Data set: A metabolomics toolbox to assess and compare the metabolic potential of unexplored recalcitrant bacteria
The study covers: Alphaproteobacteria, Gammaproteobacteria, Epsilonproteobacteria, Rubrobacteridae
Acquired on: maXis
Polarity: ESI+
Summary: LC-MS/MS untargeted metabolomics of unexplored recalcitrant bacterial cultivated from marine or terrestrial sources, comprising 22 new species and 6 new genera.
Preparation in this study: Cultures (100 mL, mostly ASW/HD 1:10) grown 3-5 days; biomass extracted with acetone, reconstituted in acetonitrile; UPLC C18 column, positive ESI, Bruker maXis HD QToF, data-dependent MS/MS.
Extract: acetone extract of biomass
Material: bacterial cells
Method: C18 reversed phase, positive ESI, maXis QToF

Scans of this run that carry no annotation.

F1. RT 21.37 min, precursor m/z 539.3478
311.295 | 2%
312.298 | 1%
539.347 | 100%

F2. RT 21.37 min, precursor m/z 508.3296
311.295 | 2%
508.328 | 100%

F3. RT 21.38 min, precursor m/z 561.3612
311.293 | 2%
561.359 | 100%

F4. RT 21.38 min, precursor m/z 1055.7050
771.436 | 4%
1053.699 | 4%
1055.704 | 100%

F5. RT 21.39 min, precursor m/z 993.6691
683.378 | 2%
993.666 | 100%

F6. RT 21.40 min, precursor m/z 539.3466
311.294 | 3%
312.298 | 1%
539.347 | 100%

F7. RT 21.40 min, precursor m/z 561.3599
311.295 | 2%
561.361 | 100%

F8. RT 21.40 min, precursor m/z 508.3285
467.350 | 3%
508.329 | 100%

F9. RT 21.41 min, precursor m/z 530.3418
311.295 | 2%
530.341 | 100%

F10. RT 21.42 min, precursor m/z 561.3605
311.294 | 2%
312.299 | 1%
561.361 | 100%

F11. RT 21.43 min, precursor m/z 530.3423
311.295 | 1%
530.342 | 100%

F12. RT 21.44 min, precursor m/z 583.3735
311.295 | 2%
583.374 | 100%

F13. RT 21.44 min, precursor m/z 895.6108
893.620 | 4%
895.610 | 100%

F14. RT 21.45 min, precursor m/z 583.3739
311.295 | 2%
312.300 | 1%
583.374 | 100%

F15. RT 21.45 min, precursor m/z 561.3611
311.295 | 2%
561.361 | 100%

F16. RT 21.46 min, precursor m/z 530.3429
529.328 | 2%
529.664 | 2%
530.342 | 100%

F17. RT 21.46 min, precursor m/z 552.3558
311.294 | 2%
552.356 | 100%

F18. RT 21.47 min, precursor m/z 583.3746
311.295 | 2%
312.299 | 1%
552.355 | 1%
583.374 | 100%

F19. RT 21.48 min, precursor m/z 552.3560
551.356 | 4%
552.355 | 100%

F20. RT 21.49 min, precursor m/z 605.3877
311.295 | 3%
605.387 | 100%

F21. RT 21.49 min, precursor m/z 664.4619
396.216 | 3%
438.227 | 1%
661.922 | 3%
662.429 | 12%
662.931 | 9%
664.455 | 100%

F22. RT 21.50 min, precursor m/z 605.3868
311.295 | 3%
574.370 | 1%
603.377 | 1%
605.387 | 100%

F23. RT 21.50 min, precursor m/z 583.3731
311.295 | 2%
312.299 | 1%
583.374 | 100%

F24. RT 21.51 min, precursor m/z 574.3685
573.359 | 2%
574.369 | 100%

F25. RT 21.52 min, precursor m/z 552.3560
551.355 | 9%
552.355 | 100%

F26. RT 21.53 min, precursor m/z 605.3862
311.294 | 2%
312.298 | 1%
574.368 | 1%
605.386 | 100%

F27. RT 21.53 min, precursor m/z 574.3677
574.368 | 100%

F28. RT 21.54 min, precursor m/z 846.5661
309.278 | 5%
844.587 | 3%
846.567 | 100%

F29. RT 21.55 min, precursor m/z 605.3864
311.294 | 2%
574.370 | 1%
605.387 | 100%

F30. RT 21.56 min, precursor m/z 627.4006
311.294 | 2%
627.401 | 100%

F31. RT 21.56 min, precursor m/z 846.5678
309.279 | 5%
844.590 | 2%
846.566 | 100%

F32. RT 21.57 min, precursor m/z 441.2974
315.156 | 13%
441.297 | 100%

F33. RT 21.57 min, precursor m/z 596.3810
595.380 | 11%
595.883 | 5%
596.381 | 100%

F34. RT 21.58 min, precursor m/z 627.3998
311.295 | 2%
596.378 | 1%
627.400 | 100%

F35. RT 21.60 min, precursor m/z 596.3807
595.379 | 8%
596.381 | 100%

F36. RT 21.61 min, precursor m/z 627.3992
311.295 | 2%
596.381 | 1%
627.400 | 100%

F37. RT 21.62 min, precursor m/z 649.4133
618.396 | 4%
649.416 | 100%

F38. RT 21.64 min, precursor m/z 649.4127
618.396 | 3%
649.414 | 100%

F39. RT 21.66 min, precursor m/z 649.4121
648.410 | 15%
648.914 | 11%
649.414 | 100%

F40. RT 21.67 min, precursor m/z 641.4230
308.257 | 9%
356.225 | 6%
374.234 | 30%
398.234 | 6%
624.463 | 34%
625.465 | 11%
639.408 | 28%
639.910 | 17%
641.423 | 100%

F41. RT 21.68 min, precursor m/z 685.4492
649.414 | 5%
649.915 | 6%
683.434 | 21%
683.937 | 16%
685.449 | 100%

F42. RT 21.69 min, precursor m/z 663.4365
62.981 | 5%
125.936 | 6%
379.188 | 6%
396.215 | 55%
397.218 | 11%
420.216 | 8%
438.226 | 13%
661.420 | 20%
661.922 | 18%
663.435 | 100%

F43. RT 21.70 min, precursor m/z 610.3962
610.398 | 100%

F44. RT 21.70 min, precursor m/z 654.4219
653.412 | 6%
653.912 | 6%
654.422 | 100%

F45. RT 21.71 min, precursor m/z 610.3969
227.201 | 4%
610.396 | 100%

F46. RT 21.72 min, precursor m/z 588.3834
227.201 | 4%
588.384 | 100%

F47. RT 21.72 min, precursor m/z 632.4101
227.201 | 4%
632.410 | 100%

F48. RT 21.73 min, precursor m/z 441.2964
315.157 | 8%
441.297 | 100%

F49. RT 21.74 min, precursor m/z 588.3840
227.200 | 3%
588.384 | 100%

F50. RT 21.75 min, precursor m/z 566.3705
227.201 | 2%
566.371 | 100%

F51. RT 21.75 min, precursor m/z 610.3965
610.397 | 100%
